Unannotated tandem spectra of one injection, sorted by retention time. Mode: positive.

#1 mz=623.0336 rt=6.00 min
peak_mz | I
623.0325 | 93
559.0353 | 4
559.0091 | 4
558.0154 | 28
541.0155 | 14
540.0060 | 100
478.9837 | 4
478.9375 | 4
477.9889 | 32
475.9865 | 21
457.9777 | 6
455.9859 | 18
415.9718 | 19
414.9595 | 5
413.9744 | 15
395.9597 | 8
393.9712 | 22
371.9695 | 4
353.9504 | 8
351.9642 | 7
333.9489 | 5
331.9508 | 10
291.9427 | 4
290.9240 | 6
289.9417 | 6
287.9436 | 5
268.9852 | 4
245.9402 | 4

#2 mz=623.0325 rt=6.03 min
peak_mz | I
623.0328 | 93
559.0249 | 8
558.0213 | 33
541.0079 | 15
540.0035 | 100
539.8812 | 5
478.9928 | 7
477.9871 | 43
475.9939 | 28
457.9826 | 7
455.9826 | 21
416.9604 | 5
415.9743 | 15
413.9736 | 16
393.9709 | 27
391.9665 | 5
373.9655 | 6
353.9575 | 9
352.9403 | 5
351.9554 | 10
333.9522 | 5
331.9503 | 16
291.9369 | 5
289.9420 | 7
287.9485 | 7
269.9360 | 5
248.9793 | 5
125.9903 | 6

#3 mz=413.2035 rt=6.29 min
peak_mz | I
411.2589 | 18
379.2365 | 7
378.2288 | 30
377.2273 | 100
324.3245 | 8
283.2124 | 5
260.0920 | 7
187.1526 | 8
161.1357 | 5
131.0931 | 5
115.0684 | 8
115.0481 | 9

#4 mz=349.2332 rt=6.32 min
peak_mz | I
349.2304 | 100
347.2284 | 3
308.2565 | 3
276.2454 | 4
271.1422 | 3
265.1457 | 4
236.1396 | 3
235.1261 | 5
235.1032 | 4
215.1403 | 3
209.1167 | 13
207.0990 | 3
174.1119 | 3
167.0268 | 4
111.0478 | 3
107.0854 | 3
105.0743 | 3

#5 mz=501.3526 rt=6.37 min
peak_mz | I
501.3531 | 100
499.3173 | 4
467.2735 | 1
413.2390 | 1
409.2355 | 1
368.1361 | 1
349.1821 | 2
337.2582 | 2
245.1584 | 1
243.1738 | 2
233.1407 | 2
231.0490 | 2
225.1262 | 2
210.1786 | 1
187.1575 | 1
184.8882 | 1
177.1588 | 2
137.0987 | 1
135.0142 | 2
128.0883 | 1
107.0867 | 1

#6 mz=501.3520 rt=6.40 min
peak_mz | I
501.3549 | 100
499.3331 | 29
481.2790 | 5
319.2281 | 6
252.1276 | 5
236.0191 | 5
226.8991 | 5
225.1169 | 5
225.0107 | 5
217.0481 | 6
215.1826 | 6
123.1199 | 5
107.0792 | 9
97.0919 | 5

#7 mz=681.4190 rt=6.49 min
peak_mz | I
679.4918 | 37
679.4277 | 64
678.4601 | 60
664.3900 | 35
660.4521 | 50
642.4615 | 46
636.3943 | 40
622.0343 | 100
583.0799 | 37
555.3898 | 69
553.3484 | 35
534.3607 | 41
405.1777 | 80
367.0844 | 36
353.2433 | 35
350.1177 | 34
349.2169 | 35
349.1290 | 38
343.2177 | 34
299.1205 | 35
239.1944 | 41
199.1067 | 48
184.0734 | 71
177.0544 | 36
165.1654 | 33
140.0656 | 35
121.1055 | 36
95.0854 | 36

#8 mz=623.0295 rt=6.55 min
peak_mz | I
623.0309 | 95
558.0164 | 37
541.0081 | 17
540.0072 | 100
539.9050 | 6
478.9760 | 5
477.9839 | 43
475.9838 | 20
457.9719 | 8
455.9879 | 23
416.9588 | 5
415.9734 | 15
413.9639 | 18
395.9757 | 5
393.9716 | 31
391.9748 | 6
373.9696 | 6
371.9743 | 5
353.9519 | 5
351.9593 | 10
331.9512 | 14
329.9693 | 6
311.9471 | 5
291.9377 | 8
290.9251 | 8
289.9459 | 7
287.9428 | 5
204.9735 | 5

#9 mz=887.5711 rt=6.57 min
peak_mz | I
887.5729 | 100
885.5472 | 1
858.9801 | 1
457.2626 | 1
455.3361 | 1
426.2302 | 1
399.2754 | 1
398.2156 | 1
397.2658 | 1
366.1456 | 1
352.2348 | 1
331.2249 | 1
299.2390 | 1
299.0625 | 1
285.2397 | 1
285.1933 | 1
281.2287 | 1
254.1840 | 1
253.2233 | 1
253.1860 | 1
249.1824 | 1
221.1573 | 2
213.0983 | 2
213.0760 | 1
193.0930 | 1
165.1337 | 1
147.0208 | 1
140.0477 | 1

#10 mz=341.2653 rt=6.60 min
peak_mz | I
294.2152 | 27
293.2123 | 100
283.2405 | 31
217.1631 | 32
158.9586 | 43
149.0465 | 28
133.0932 | 42
125.0951 | 29
119.0656 | 37
109.1025 | 28

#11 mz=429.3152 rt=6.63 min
peak_mz | I
429.3199 | 100
426.3625 | 9
267.1667 | 7
267.0301 | 5
245.1153 | 6
193.1299 | 6
183.1149 | 6
177.1346 | 5
173.1317 | 7
167.0313 | 15
159.1202 | 5
157.1106 | 7
147.0999 | 10
121.0924 | 7
107.0836 | 8

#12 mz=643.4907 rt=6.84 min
peak_mz | I
641.3832 | 16
335.2371 | 4
334.2441 | 25
333.2385 | 100
333.1641 | 6
187.0389 | 14

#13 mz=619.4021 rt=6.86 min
peak_mz | I
558.0065 | 35
540.0045 | 100
477.9888 | 41
475.9930 | 20
455.9883 | 20
438.3447 | 12
437.3392 | 41
415.9648 | 15
413.9759 | 15
409.3474 | 17
393.9683 | 23
391.3351 | 16
261.1845 | 23
215.1798 | 27
204.1837 | 14
203.1784 | 77
201.1646 | 47
191.1811 | 13
189.1633 | 44
187.1512 | 12
177.1629 | 24
175.1496 | 30
165.0528 | 13
163.1468 | 13
161.1354 | 12
149.1318 | 19
147.0441 | 91
121.1004 | 14

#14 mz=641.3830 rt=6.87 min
peak_mz | I
641.3799 | 100
639.4504 | 3
639.2332 | 4
615.2100 | 3
597.3780 | 5
597.2064 | 3
581.1159 | 5
561.2053 | 3
552.2711 | 3
551.1334 | 4
494.2821 | 3
479.1706 | 3
478.3304 | 3
477.3372 | 8
333.2337 | 15
333.1874 | 6
331.2190 | 3
329.2174 | 5
306.0449 | 3
295.0868 | 3
290.0963 | 3
265.1665 | 3
257.0613 | 3
254.7352 | 3
188.0427 | 6
188.0129 | 4
187.0354 | 73
184.0521 | 4

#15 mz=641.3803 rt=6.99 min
peak_mz | I
641.3795 | 25
639.1537 | 5
477.3280 | 4
333.2314 | 4
332.2278 | 17
331.2232 | 100
331.1464 | 5

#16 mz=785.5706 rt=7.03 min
peak_mz | I
333.2332 | 3
332.2264 | 21
331.2225 | 100
184.0723 | 12

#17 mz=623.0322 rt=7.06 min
peak_mz | I
623.0319 | 100
621.3621 | 5
558.0162 | 36
541.0012 | 11
540.0065 | 91
539.9122 | 8
539.8781 | 5
477.9881 | 37
475.9895 | 24
455.9847 | 25
455.9199 | 6
415.9753 | 14
413.9769 | 13
395.9673 | 10
393.9642 | 23
391.9817 | 6
352.9484 | 5
351.9550 | 10
334.9392 | 5
331.9543 | 14
329.9450 | 7
311.9465 | 6
290.9248 | 5
289.9329 | 6
287.9458 | 5
269.9401 | 9
147.0447 | 6
125.9929 | 5

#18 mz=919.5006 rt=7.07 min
peak_mz | I
919.4930 | 90
637.3298 | 8
637.2787 | 9
636.2891 | 39
636.2444 | 18
635.2838 | 100
635.1798 | 14
625.3717 | 5
481.2706 | 6
475.2763 | 5
471.2365 | 25
389.2651 | 5
352.1020 | 5
351.0880 | 23
351.0603 | 17
350.9919 | 6
335.2157 | 11
325.1987 | 14
309.1863 | 8
308.2244 | 9
308.1895 | 18
308.1421 | 5
307.1886 | 79
307.1408 | 16
227.1743 | 6
193.1930 | 5
187.0792 | 6
182.0898 | 6

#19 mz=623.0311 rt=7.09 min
peak_mz | I
623.0347 | 85
621.3811 | 5
602.0279 | 5
559.0310 | 5
558.0101 | 34
540.9941 | 11
540.0042 | 100
478.9699 | 5
477.9916 | 32
475.9864 | 20
457.9958 | 5
455.9866 | 22
416.9660 | 5
415.9696 | 16
413.9810 | 16
393.9699 | 20
373.9705 | 5
354.9423 | 6
353.9488 | 7
351.9546 | 10
331.9517 | 8
329.9568 | 5
309.9482 | 5
291.9315 | 5
289.9445 | 9
287.9466 | 7
269.9401 | 6
125.9916 | 7

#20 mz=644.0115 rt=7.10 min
peak_mz | I
642.3846 | 7
641.3858 | 9
584.2285 | 5
363.2496 | 6
363.1965 | 6
335.2507 | 14
335.2066 | 5
333.2761 | 6
333.2307 | 18
333.1617 | 9
332.2258 | 48
331.2247 | 100
331.1663 | 11
303.0282 | 5
281.0969 | 5
265.2679 | 7
259.1938 | 5
191.1061 | 5
190.1321 | 4
184.0705 | 7
173.1321 | 5
155.0452 | 5
135.1206 | 7
135.0021 | 5

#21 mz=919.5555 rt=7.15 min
peak_mz | I
637.3119 | 14
636.3186 | 41
635.3241 | 100
479.3311 | 11
465.3344 | 10
463.3200 | 24
441.3508 | 19
440.3671 | 13
439.3485 | 13
438.2055 | 11
412.3709 | 47
411.3635 | 21
411.2979 | 11
352.0770 | 15
351.0817 | 47
350.9865 | 14
325.2323 | 9
308.1811 | 9
307.2141 | 29
307.1676 | 28
289.2171 | 13
249.1877 | 10
235.1716 | 10
215.1898 | 16
205.1842 | 16
203.1789 | 14
191.1841 | 29
191.1452 | 12

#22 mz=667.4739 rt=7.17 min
peak_mz | I
667.4746 | 100
665.4885 | 12
665.4189 | 6
665.3259 | 3
664.4806 | 9
664.3790 | 3
627.4193 | 3
622.0366 | 4
412.2294 | 3
385.2040 | 3
384.2242 | 8
383.2405 | 68
367.2764 | 4
365.2169 | 3
345.1637 | 3
343.2393 | 3
337.2253 | 5
336.2389 | 3
333.2112 | 3
307.2161 | 4
259.1748 | 3
203.1700 | 3
184.0762 | 3

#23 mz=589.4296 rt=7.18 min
peak_mz | I
589.4269 | 100
575.3735 | 1
529.2454 | 1
501.3398 | 2
393.1989 | 1
352.2485 | 3
352.2204 | 1
336.2558 | 1
334.2430 | 2
320.2528 | 1
249.1509 | 1
243.2124 | 1
227.1048 | 1
193.1621 | 2
150.1395 | 1
147.0430 | 1
124.0105 | 1

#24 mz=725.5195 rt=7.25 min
peak_mz | I
725.5156 | 100
723.4775 | 28
722.4704 | 4
422.2272 | 12
421.2328 | 12
400.2146 | 3
325.1736 | 3
321.1381 | 4
302.1899 | 5
270.0692 | 3
199.1573 | 3
195.0111 | 5
191.0979 | 4
186.0706 | 3
184.0753 | 18
133.0390 | 3

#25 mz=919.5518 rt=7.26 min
peak_mz | I
919.5556 | 100
917.5692 | 7
917.5229 | 5
663.3463 | 5
637.3303 | 13
636.3159 | 33
636.2380 | 8
636.1851 | 5
635.3173 | 66
635.2214 | 12
635.1566 | 7
633.3068 | 7
608.2587 | 5
607.2565 | 9
481.3647 | 5
471.2454 | 7
421.2174 | 5
369.1033 | 6
352.0872 | 18
351.0808 | 42
325.2284 | 7
307.2249 | 35
307.1858 | 8
266.0605 | 4
184.0651 | 7
163.1024 | 4
119.0898 | 5
119.0758 | 5

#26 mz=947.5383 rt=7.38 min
peak_mz | I
945.5313 | 11
823.6736 | 7
665.3190 | 15
664.3217 | 34
664.2238 | 9
663.3188 | 77
663.2323 | 18
648.4716 | 7
637.2778 | 7
636.2916 | 24
635.2877 | 82
499.2403 | 14
471.2161 | 9
392.1010 | 6
353.2256 | 7
352.0902 | 12
352.0531 | 7
351.0859 | 49
337.2199 | 8
336.2192 | 16
336.1909 | 7
335.2161 | 100
325.2318 | 17
325.2126 | 9
308.2269 | 9
308.1830 | 16
307.2267 | 27
307.1845 | 35

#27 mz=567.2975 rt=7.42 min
peak_mz | I
567.2952 | 100
539.2726 | 5
537.2760 | 4
535.2679 | 9
535.2383 | 5
524.2552 | 4
523.2648 | 10
522.2631 | 23
522.1505 | 4
509.3823 | 3
507.2509 | 5
501.3290 | 4
495.2924 | 4
483.2249 | 3
479.2160 | 4
467.2929 | 3
450.2456 | 6
449.2324 | 11
435.0649 | 3
244.2000 | 3
174.9418 | 2
147.1164 | 4
118.9639 | 3

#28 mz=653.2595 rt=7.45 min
peak_mz | I
653.2592 | 6
651.4885 | 13
651.3857 | 7
651.1667 | 9
650.4467 | 14
650.3920 | 5
649.2051 | 6
621.4724 | 23
614.4046 | 6
593.2603 | 6
565.2590 | 5
551.2331 | 5
549.2031 | 8
430.3102 | 5
412.0332 | 7
410.2491 | 8
340.2911 | 25
339.2844 | 100
339.2124 | 5
337.2650 | 5
337.2250 | 5
337.1841 | 6
333.2536 | 5
310.8707 | 6
253.8730 | 5
239.1702 | 5
184.0664 | 6
128.9465 | 6

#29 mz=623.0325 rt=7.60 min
peak_mz | I
623.0296 | 100
621.4679 | 46
608.4658 | 5
559.0124 | 5
558.0159 | 31
541.0075 | 15
540.9560 | 6
540.0072 | 89
520.0125 | 5
477.9878 | 36
475.9952 | 25
457.9904 | 5
455.9804 | 17
416.9518 | 5
415.9762 | 9
413.9808 | 18
413.9392 | 5
393.9633 | 15
391.9763 | 6
354.9272 | 5
351.9611 | 11
349.9677 | 7
331.9467 | 9
311.9521 | 8
292.9278 | 6
291.9458 | 5
289.9413 | 7
287.9389 | 4

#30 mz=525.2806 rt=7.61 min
peak_mz | I
525.2825 | 100
523.3427 | 4
522.3953 | 4
508.2667 | 4
507.2489 | 4
479.2493 | 3
465.2486 | 2
463.2582 | 3
423.2469 | 3
393.2364 | 2
375.1778 | 2
360.1602 | 2
342.3105 | 4
341.2985 | 5
279.1023 | 2
235.0712 | 3
198.2213 | 2
184.0623 | 4
134.9961 | 3
118.0701 | 2

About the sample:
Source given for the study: animalia
Mass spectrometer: maXis
Preparation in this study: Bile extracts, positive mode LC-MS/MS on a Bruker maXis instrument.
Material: bile
Method: positive mode LC-MS/MS, maXis
Data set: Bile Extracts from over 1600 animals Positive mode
